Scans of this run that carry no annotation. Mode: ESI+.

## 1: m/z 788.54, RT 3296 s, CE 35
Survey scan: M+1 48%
strong (>30%): 603.657
medium (5-30%): 770.503
weak (<5%): 359.507 400.574 528.524

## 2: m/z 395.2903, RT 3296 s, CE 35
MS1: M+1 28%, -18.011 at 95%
strong (>30%): 359.382 377.311
medium (5-30%): 330.351 348.170 378.345
weak (<5%): 312.319 349.343

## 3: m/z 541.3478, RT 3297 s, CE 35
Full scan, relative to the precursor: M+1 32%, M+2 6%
strong (>30%): 524.333 525.380
medium (5-30%): 459.448 489.663 506.297 507.490
weak (<5%): 453.512 469.394 488.538

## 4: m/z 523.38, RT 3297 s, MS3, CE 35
strong (>30%): 457.437 487.436 505.309
medium (5-30%): 469.351
weak (<5%): 439.406 445.566 451.458

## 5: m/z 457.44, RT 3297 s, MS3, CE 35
strong (>30%): 439.411
weak (<5%): 362.305

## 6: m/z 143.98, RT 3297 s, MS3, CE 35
strong (>30%): 116.983
medium (5-30%): 115.124 126.966 127.966

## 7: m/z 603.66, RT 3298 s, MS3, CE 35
strong (>30%): 245.385 265.306 292.021 319.438 529.554
medium (5-30%): 285.232

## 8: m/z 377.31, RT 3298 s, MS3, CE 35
strong (>30%): 348.317 359.302
medium (5-30%): 245.251 312.334 330.343 349.419 360.330
weak (<5%): 169.100 221.062 227.248 229.304 263.242 290.410 341.365 342.052

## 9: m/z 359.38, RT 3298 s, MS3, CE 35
strong (>30%): 330.303
medium (5-30%): 216.133 245.259 254.079 262.300 272.395 284.637 313.388 331.332 341.257 342.305
weak (<5%): 167.310 190.103 207.238 209.271 232.448 239.078 273.253 274.350 302.621

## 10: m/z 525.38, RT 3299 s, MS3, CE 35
strong (>30%): 459.382 489.352 507.457
medium (5-30%): 457.323 458.750 471.307 487.382
weak (<5%): 441.473 447.469 505.250 506.755

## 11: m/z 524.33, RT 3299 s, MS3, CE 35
strong (>30%): 458.375 488.447
medium (5-30%): 440.566 446.536 470.494 487.824 506.401
weak (<5%): 452.372

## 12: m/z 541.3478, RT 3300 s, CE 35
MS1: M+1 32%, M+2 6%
strong (>30%): 523.353 524.371
medium (5-30%): 457.368 458.385 487.438 488.371 505.281 506.440
weak (<5%): 391.300

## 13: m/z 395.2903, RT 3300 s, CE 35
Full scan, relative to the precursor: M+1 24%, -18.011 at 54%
strong (>30%): 377.298
medium (5-30%): 348.269 359.303 378.224
weak (<5%): 330.328

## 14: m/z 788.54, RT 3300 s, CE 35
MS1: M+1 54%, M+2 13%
strong (>30%): 603.595
medium (5-30%): 754.255
weak (<5%): 433.469 570.088 595.376 652.401 685.559 703.571 738.854 756.181 770.456 772.092

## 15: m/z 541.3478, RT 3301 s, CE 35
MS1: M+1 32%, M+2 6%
strong (>30%): 524.347 525.380
medium (5-30%): 458.395 459.358 488.388 489.454 506.377 507.348
weak (<5%): 392.357 457.258

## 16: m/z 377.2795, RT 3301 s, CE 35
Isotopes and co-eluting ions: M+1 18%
strong (>30%): 359.279
medium (5-30%): 342.279 360.368
weak (<5%): 253.220

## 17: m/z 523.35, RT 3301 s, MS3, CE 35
strong (>30%): 457.436 487.445
medium (5-30%): 469.378 505.379
weak (<5%): 439.419 445.398 451.434

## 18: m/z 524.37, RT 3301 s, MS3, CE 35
strong (>30%): 458.479 488.351
medium (5-30%): 440.508 457.738 470.356 506.339
weak (<5%): 446.318 452.388

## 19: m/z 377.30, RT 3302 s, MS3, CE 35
strong (>30%): 330.243 348.304 359.284
medium (5-30%): 312.311 349.433 360.274
weak (<5%): 114.916 203.214 221.213 222.407 245.321 287.462 290.185 341.417

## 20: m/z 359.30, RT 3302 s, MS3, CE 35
strong (>30%): 245.206 330.302 342.405
medium (5-30%): 232.116 247.358 272.259 273.511 274.280 290.141 313.357 316.250 331.296 341.314
weak (<5%): 203.111 227.287 229.038 255.314 292.318 298.441 302.480 312.537 324.187

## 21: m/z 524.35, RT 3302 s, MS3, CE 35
strong (>30%): 458.442 488.432
medium (5-30%): 457.762 470.407 506.341
weak (<5%): 379.472 380.482 446.484 452.484

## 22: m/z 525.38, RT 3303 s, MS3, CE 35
strong (>30%): 459.464 489.416
medium (5-30%): 453.501 457.346 458.692 471.322 487.450 507.377
weak (<5%): 344.313 447.465 465.754

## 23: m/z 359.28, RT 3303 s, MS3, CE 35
strong (>30%): 342.382
medium (5-30%): 225.183 243.206 245.120 253.279 271.298 288.244 341.471
weak (<5%): 218.172 235.129 270.361 324.410

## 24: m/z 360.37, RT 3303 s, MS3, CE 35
strong (>30%): 205.023 243.295 342.300
medium (5-30%): 122.997 132.520 152.160 208.166 215.935 218.411 300.449 324.263 344.328
weak (<5%): 145.013

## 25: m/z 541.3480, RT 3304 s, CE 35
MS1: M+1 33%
strong (>30%): 523.364 524.378
medium (5-30%): 457.374 458.443 487.390 488.459 505.313 506.348
weak (<5%): 391.255

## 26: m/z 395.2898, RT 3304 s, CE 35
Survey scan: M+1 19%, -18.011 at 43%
strong (>30%): 359.335 377.318
medium (5-30%): 330.235 348.249 378.269
weak (<5%): 312.345

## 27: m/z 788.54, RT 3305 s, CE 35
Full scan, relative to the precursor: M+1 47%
strong (>30%): 603.620
medium (5-30%): 704.380 768.554
weak (<5%): 403.464 597.102 752.493 771.679

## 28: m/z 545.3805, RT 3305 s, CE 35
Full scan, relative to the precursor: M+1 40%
strong (>30%): 509.495 527.359
medium (5-30%): 443.533 461.462 473.505 491.407
weak (<5%): 460.712 508.829

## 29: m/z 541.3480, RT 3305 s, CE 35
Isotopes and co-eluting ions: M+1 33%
strong (>30%): 524.285 525.360
medium (5-30%): 458.431 459.461 488.422 489.358 506.295 507.392
weak (<5%): 374.204 392.370 393.408 457.532 471.389 505.470

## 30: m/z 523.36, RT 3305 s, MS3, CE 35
strong (>30%): 457.430 487.430
medium (5-30%): 451.408 469.320 505.356
weak (<5%): 439.451 445.433

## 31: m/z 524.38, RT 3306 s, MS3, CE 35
strong (>30%): 458.387 488.416 506.317
medium (5-30%): 452.417 457.336 470.311
weak (<5%): 440.257 446.439

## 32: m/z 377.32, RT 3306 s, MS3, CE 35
strong (>30%): 330.356 348.331 359.322
medium (5-30%): 312.372 349.505 360.287
weak (<5%): 167.020 203.076 221.236 245.238 271.120 272.098 272.983 274.136 290.217 342.297

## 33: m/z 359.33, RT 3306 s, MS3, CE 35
strong (>30%): 245.310 330.348 342.434
medium (5-30%): 227.206 262.141 273.226 274.239 290.209 313.510 331.482 341.317
weak (<5%): 187.057 190.170 221.131 226.000 232.075 255.428 257.296 284.525 302.156 324.355 335.878

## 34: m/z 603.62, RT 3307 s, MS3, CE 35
strong (>30%): 265.150 529.420 577.080

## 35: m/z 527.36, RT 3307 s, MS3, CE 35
strong (>30%): 443.382 461.391 491.386 509.351
medium (5-30%): 473.414
weak (<5%): 346.424 365.484

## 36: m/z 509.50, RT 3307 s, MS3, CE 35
strong (>30%): 443.448 491.538
medium (5-30%): 261.101 415.728 461.474 473.404 490.860
weak (<5%): 346.175 386.390 455.306

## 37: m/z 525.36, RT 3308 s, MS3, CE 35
strong (>30%): 459.369 489.519
medium (5-30%): 391.282 447.413 457.080 458.554 469.595 471.522 507.266
weak (<5%): 264.256 453.467 505.330

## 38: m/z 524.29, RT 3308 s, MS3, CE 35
strong (>30%): 458.522 488.350
medium (5-30%): 446.620 457.683 470.306 505.932 506.546
weak (<5%): 440.393 452.432

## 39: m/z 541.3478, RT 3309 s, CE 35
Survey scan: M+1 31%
strong (>30%): 523.373 524.453
medium (5-30%): 391.173 392.275 457.373 458.433 487.443 488.460 505.353 506.394
weak (<5%): 470.370

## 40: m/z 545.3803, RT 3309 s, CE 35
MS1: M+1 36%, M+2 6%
strong (>30%): 509.408 527.404
medium (5-30%): 443.408 461.414 473.279 491.327

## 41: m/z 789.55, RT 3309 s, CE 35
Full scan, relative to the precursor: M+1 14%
strong (>30%): 604.071 604.758
medium (5-30%): 429.952 583.063 760.305
weak (<5%): 389.740 524.394 655.229 695.654 745.404 765.677

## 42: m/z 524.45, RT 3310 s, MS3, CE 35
strong (>30%): 458.395 488.468 506.179
medium (5-30%): 446.315 452.351 470.391
weak (<5%): 440.664

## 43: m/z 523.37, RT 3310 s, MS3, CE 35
strong (>30%): 457.431 487.425 505.400
medium (5-30%): 445.287 469.375
weak (<5%): 439.357 456.794

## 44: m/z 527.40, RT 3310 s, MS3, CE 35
strong (>30%): 443.535 461.431 491.331 509.367
medium (5-30%): 473.350
weak (<5%): 346.522 455.453

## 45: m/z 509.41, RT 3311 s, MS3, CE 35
strong (>30%): 443.468 491.385
medium (5-30%): 346.479 455.418 461.057 473.288
weak (<5%): 356.670 365.425 431.384 461.679

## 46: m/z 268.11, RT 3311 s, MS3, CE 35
strong (>30%): 212.085
medium (5-30%): 252.205

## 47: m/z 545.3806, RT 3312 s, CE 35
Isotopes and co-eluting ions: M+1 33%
strong (>30%): 509.401 527.328
medium (5-30%): 443.492 461.382 473.466 491.465
weak (<5%): 490.800

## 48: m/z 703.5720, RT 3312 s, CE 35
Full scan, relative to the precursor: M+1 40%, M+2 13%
strong (>30%): 666.348 671.339 685.368
medium (5-30%): 347.258 354.733 405.268 596.203 626.288 653.223 659.123
weak (<5%): 631.479 686.676

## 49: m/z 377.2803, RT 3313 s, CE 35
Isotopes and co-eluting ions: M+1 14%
strong (>30%): 359.362
weak (<5%): 253.185

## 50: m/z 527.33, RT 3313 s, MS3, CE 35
strong (>30%): 443.401 461.411 491.440 509.415
medium (5-30%): 346.451 473.470 499.135
weak (<5%): 383.191 431.457

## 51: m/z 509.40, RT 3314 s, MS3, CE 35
strong (>30%): 443.476 491.302
medium (5-30%): 431.313 461.627 473.460
weak (<5%): 410.518 413.689 455.179

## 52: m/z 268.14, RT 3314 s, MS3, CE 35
strong (>30%): 212.084
weak (<5%): 252.082

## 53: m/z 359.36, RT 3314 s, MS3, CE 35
strong (>30%): 342.362
medium (5-30%): 225.305 243.111 245.171 253.153 271.108 288.214 290.407 341.515
weak (<5%): 109.076 164.127 167.975 227.360 234.054 249.163 255.448 285.281 313.527 330.355

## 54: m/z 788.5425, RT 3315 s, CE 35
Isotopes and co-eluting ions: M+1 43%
strong (>30%): 604.535
medium (5-30%): 286.181 526.485 603.531 711.416 777.488
weak (<5%): 448.242 601.569 629.149 676.478 679.533 715.654 745.200 760.150

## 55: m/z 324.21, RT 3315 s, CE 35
strong (>30%): 268.115
weak (<5%): 296.218

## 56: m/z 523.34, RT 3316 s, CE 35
strong (>30%): 505.343
medium (5-30%): 439.424 469.405 487.368

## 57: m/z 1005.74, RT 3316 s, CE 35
strong (>30%): 967.162 984.462
medium (5-30%): 409.353 516.503 747.422 821.398 938.737 941.697 962.861 985.611
weak (<5%): 596.221 684.955 739.054 876.767 928.594 945.903 970.594

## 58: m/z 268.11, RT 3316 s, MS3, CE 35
strong (>30%): 212.031
medium (5-30%): 252.152
weak (<5%): 184.097

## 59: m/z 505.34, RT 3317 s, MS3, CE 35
strong (>30%): 439.449
medium (5-30%): 342.493 469.225 487.205
weak (<5%): 427.315

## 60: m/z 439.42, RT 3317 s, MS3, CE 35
strong (>30%): 149.968 344.371 422.270
medium (5-30%): 162.446 169.119 178.176 191.096 193.000 213.266 218.089 242.267 245.226 258.029 270.102 273.036 288.397 305.029 323.325 342.666 421.391
weak (<5%): 147.144 312.565

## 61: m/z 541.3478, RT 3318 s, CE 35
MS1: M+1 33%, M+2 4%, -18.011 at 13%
strong (>30%): 523.340
medium (5-30%): 373.366 391.339 457.466 487.371 505.290

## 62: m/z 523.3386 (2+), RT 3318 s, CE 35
strong (>30%): 439.306 505.370
medium (5-30%): 469.334 487.240
weak (<5%): 342.259 451.412 457.514

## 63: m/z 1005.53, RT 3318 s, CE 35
strong (>30%): 966.897 980.450
medium (5-30%): 324.346 516.462 594.464 638.671 699.803 772.404 802.571 867.397 893.531 907.850 909.493 921.831 968.049 983.061 987.295 991.011 994.638
weak (<5%): 993.542

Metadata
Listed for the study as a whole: food metagenome, blank sample
Acquired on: LTQ-FT (Thermo Fisher Scientific)
Run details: food: Bread; organism: food metagenome
Study: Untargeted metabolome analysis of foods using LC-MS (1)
